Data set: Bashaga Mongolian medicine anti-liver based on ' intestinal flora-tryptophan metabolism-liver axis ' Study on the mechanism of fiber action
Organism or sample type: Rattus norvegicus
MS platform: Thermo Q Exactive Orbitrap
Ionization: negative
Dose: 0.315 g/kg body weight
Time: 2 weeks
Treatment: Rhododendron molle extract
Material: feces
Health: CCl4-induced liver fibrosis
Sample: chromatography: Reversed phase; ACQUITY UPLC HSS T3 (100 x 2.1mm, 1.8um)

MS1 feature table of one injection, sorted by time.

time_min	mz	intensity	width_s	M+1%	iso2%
1.17	427.9198	3.5e5	9	-	-
1.17	156.9618	3.4e5	11	-	-
1.17	316.8936	3.3e5	8	-	-
1.17	270.9430	3.1e5	11	31	86
1.17	490.9000	3.1e5	8	-	-
1.17	293.9438	2.8e5	8	-	-
1.17	412.8639	2.7e5	8	-	-
1.17	344.8888	2.7e5	8	-	-
1.17	458.8688	2.4e5	8	-	-
1.17	375.9342	2.4e5	8	-	-
1.17	376.9096	2.3e5	8	-	-
1.17	435.8831	2.3e5	8	-	-
1.17	503.8664	2.2e5	8	17	45
1.17	278.9147	2.2e5	15	-	-
1.17	490.9164	2.2e5	8	-	-
1.17	476.9200	2.0e5	13	34	-
1.17	314.8609	2.0e5	8	-	-
1.17	384.9231	1.9e5	8	-	-
1.17	491.9134	1.9e5	8	-	-
1.17	405.8636	1.8e5	8	-	-
1.17	361.8912	1.5e5	8	-	-
1.17	292.9291	1.5e5	8	-	-
1.17	434.8655	1.5e5	8	-	-
1.17	414.8618	1.4e5	6	-	-
1.17	436.8965	1.2e5	8	-	-
1.17	280.9120	1.2e5	8	-	-
1.17	422.8856	1.2e5	8	-	-
1.17	315.8735	1.2e5	8	-	-
1.17	256.9636	1.2e5	8	-	-
1.17	236.9320	1.1e5	8	-	-
1.17	300.9534	1.1e5	8	-	-
1.17	286.9205	1.1e5	11	-	-
1.17	303.9114	1.0e5	11	-	-
1.17	320.8860	9.4e4	15	-	-
1.20	322.9163	5.8e5	8	-	-
1.20	191.9453	5.3e5	15	-	-
1.20	304.9078	5.1e5	11	18	32
1.20	389.8861	5.1e5	11	25	-
1.20	164.9628	4.1e5	8	-	-
1.20	230.9082	3.6e5	13	23	-
1.20	148.9486	3.5e5	11	-	-
1.20	131.9831	2.7e5	13	-	-
1.20	148.9679	2.7e5	8	-	-
1.20	420.9200	2.6e5	8	-	-
1.20	310.9336	2.5e5	8	-	-
1.20	321.8978	2.2e5	15	-	-
1.20	307.9240	2.1e5	8	-	-
1.20	147.9726	2.0e5	13	-	-
1.20	276.9135	1.8e5	13	-	-
1.20	165.9388	1.7e5	15	-	-
1.20	338.8887	1.7e5	8	-	-
1.20	231.9156	1.5e5	8	-	-
1.20	413.8640	1.5e5	8	-	-
1.20	150.9458	1.5e5	13	-	-
1.20	216.9683	1.4e5	8	-	-
1.20	293.9039	1.4e5	15	-	-
1.20	519.8439	1.3e5	8	-	-
1.20	266.9245	1.2e5	8	-	-
1.20	318.8913	1.1e5	8	-	-
1.20	251.9249	9.6e4	8	-	-
1.20	186.9725	9.4e4	11	-	-
1.20	590.9006	9.3e4	9	-	-
1.20	309.8862	9.2e4	11	-	-
1.20	294.8797	8.7e4	15	-	-
1.20	133.9223	8.6e4	9	-	-
1.20	308.9049	6.8e4	15	-	-
1.20	117.9177	6.6e4	21	-	-
1.20	167.9360	6.5e4	8	-	-
1.24	373.0585	4.8e5	6	-	-
1.24	340.9460	4.8e5	9	-	-
1.24	136.8904	4.1e5	11	-	-
1.24	116.9196	3.9e5	15	-	-
1.24	470.9042	3.6e5	6	-	-
1.24	100.9322	3.4e5	13	-	-
1.24	225.8967	3.4e5	9	-	-
1.24	426.9313	3.3e5	6	-	-
1.24	173.9251	3.3e5	13	-	-
1.24	356.9235	2.8e5	13	-	-
1.24	129.9351	2.6e5	9	-	-
1.24	197.9015	2.6e5	15	-	-
1.24	457.8736	1.9e5	15	-	-
1.24	113.9249	1.4e5	15	-	-
1.24	131.9776	1.3e5	15	-	-
1.24	232.9228	1.0e5	15	-	-
1.24	275.0559	9.1e4	6	-	-
1.24	158.9705	8.4e4	15	-	-
1.24	164.9262	6.9e4	15	-	-
1.24	118.9649	6.5e4	13	-	-
1.24	178.9480	4.8e4	24	-	-
1.24	102.9873	4.0e4	11	-	-
1.27	440.8824	3.2e5	6	-	-
1.27	379.9307	3.1e5	9	-	-
1.27	508.8703	2.7e5	13	-	-
1.27	560.8825	2.5e5	6	-	-
1.27	327.0659	2.4e5	6	-	-
1.27	178.9767	1.7e5	9	-	-
1.27	343.8928	1.5e5	9	-	-
1.27	320.8779	8.4e4	9	-	-
1.27	216.9365	8.1e4	9	-	-
1.27	622.8501	6.5e4	11	-	-
1.27	298.8958	3.7e4	11	-	-
1.31	316.9476	6.0e5	7	-	-
1.31	128.9583	5.9e5	7	-	-
1.31	311.9433	4.5e5	9	-	-
1.31	190.9276	4.3e5	15	-	-
1.31	326.9026	3.7e5	7	-	-
1.31	411.8798	3.7e5	9	-	-
1.31	446.9022	3.1e5	9	-	-
1.31	410.8643	2.8e5	7	-	-
1.31	196.9462	2.5e5	7	-	-
1.31	365.8864	2.4e5	7	-	-
1.31	242.9436	2.0e5	9	-	-
1.31	265.9504	1.9e5	13	-	-
1.31	349.9118	1.7e5	7	-	-
1.31	197.9624	1.7e5	7	-	-
1.31	281.9245	1.6e5	11	-	-
1.31	258.9160	1.5e5	9	-	-
1.31	213.0850	1.3e5	7	-	-
1.31	184.9151	1.3e5	9	-	-
1.31	192.9281	1.2e5	11	-	-
1.31	145.9486	1.2e5	9	-	-
1.31	145.0971	1.2e5	11	-	-
1.31	342.8777	1.0e5	7	-	-
1.31	200.9645	8.8e4	9	-	-
1.31	387.8718	6.5e4	15	-	-
1.31	142.9951	5.0e4	7	-	-
1.31	222.0490	4.7e4	9	-	-
1.31	102.9555	4.6e4	11	-	-
1.31	262.9189	4.5e4	17	-	-
1.31	156.9744	4.4e4	9	-	-
1.31	200.8891	4.2e4	9	-	-
1.31	429.8531	3.7e4	15	-	-
1.35	154.0611	2.5e5	13	-	-
1.35	160.8917	4.4e4	13	-	-
1.35	186.9287	4.3e4	9	-	-
1.35	194.9235	4.3e4	9	-	-
1.35	274.8849	3.9e4	9	-	-
1.38	162.9389	1.4e5	11	-	-
1.38	201.9054	1.2e5	13	-	-
1.38	209.1401	9.1e4	11	-	-
1.38	217.8795	4.1e4	11	-	-
1.42	183.9124	2.8e5	9	-	-
1.42	239.9028	2.2e5	9	-	-
1.42	172.9571	1.4e5	9	-	-
1.42	104.0340	1.4e5	9	-	-
1.42	154.9463	1.2e5	9	-	-
1.42	282.0165	9.2e4	9	-	-
1.42	311.1223	7.0e4	9	-	-
1.45	260.0345	5.5e5	13	7	-
1.45	231.0229	5.3e5	8	-	-
1.45	241.0115	3.9e5	11	-	-
1.45	289.1405	3.8e5	13	10	-
1.45	214.0480	3.3e5	11	-	-
1.45	145.0608	2.3e5	9	-	-
1.45	119.9457	2.2e5	9	-	-
1.45	177.9023	1.8e5	9	-	-
1.45	132.8667	1.4e5	30	-	-
1.45	317.1464	1.3e5	11	-	-
1.45	229.8738	1.3e5	9	-	-
1.45	390.1517	1.2e5	15	-	-
1.45	355.1179	1.1e5	11	35	-
1.45	261.9784	1.1e5	13	-	-
1.45	181.8966	1.0e5	11	-	-
1.45	214.0327	9.4e4	8	-	-
1.45	180.8988	9.1e4	9	-	-
1.45	175.0715	9.1e4	9	-	-
1.45	260.9576	7.9e4	13	-	-
1.45	174.8861	6.3e4	6	-	-
1.45	307.1509	6.0e4	15	-	-
1.45	325.1071	5.3e4	9	-	-
1.45	274.1407	4.4e4	9	-	-
1.45	259.1297	3.4e4	9	-	-
1.45	339.1225	3.2e4	11	-	-
1.45	223.9320	3.1e4	9	-	-
1.49	273.0380	5.6e5	11	9	-
1.49	135.8936	4.9e5	13	-	-
1.49	193.8148	4.2e5	6	-	-
1.49	183.9698	3.9e5	9	-	-
1.49	306.9988	3.7e5	11	-	-
1.49	270.9107	2.9e5	6	-	-
1.49	125.8719	2.5e5	6	-	-
1.49	205.8390	2.4e5	6	-	-
1.49	194.9051	2.4e5	11	-	-
1.49	207.8360	2.4e5	6	-	-
1.49	102.0546	2.1e5	9	-	-
1.49	267.9441	2.1e5	13	-	-
1.49	196.0277	2.0e5	13	-	-
1.49	237.9386	2.0e5	9	-	-
1.49	272.9078	1.9e5	6	-	-
1.49	381.1084	1.7e5	15	-	-
1.49	225.0610	1.5e5	13	-	-
1.49	236.0342	1.5e5	9	-	-
1.49	217.9306	1.5e5	9	-	-
1.49	167.9962	1.3e5	11	-	-
1.49	349.0186	1.2e5	6	-	-
1.49	255.0290	1.2e5	8	-	-
1.49	285.9633	1.1e5	8	-	-
1.49	229.9978	1.1e5	13	-	-
1.49	231.0107	1.1e5	6	-	-
1.49	177.8438	1.1e5	9	-	-
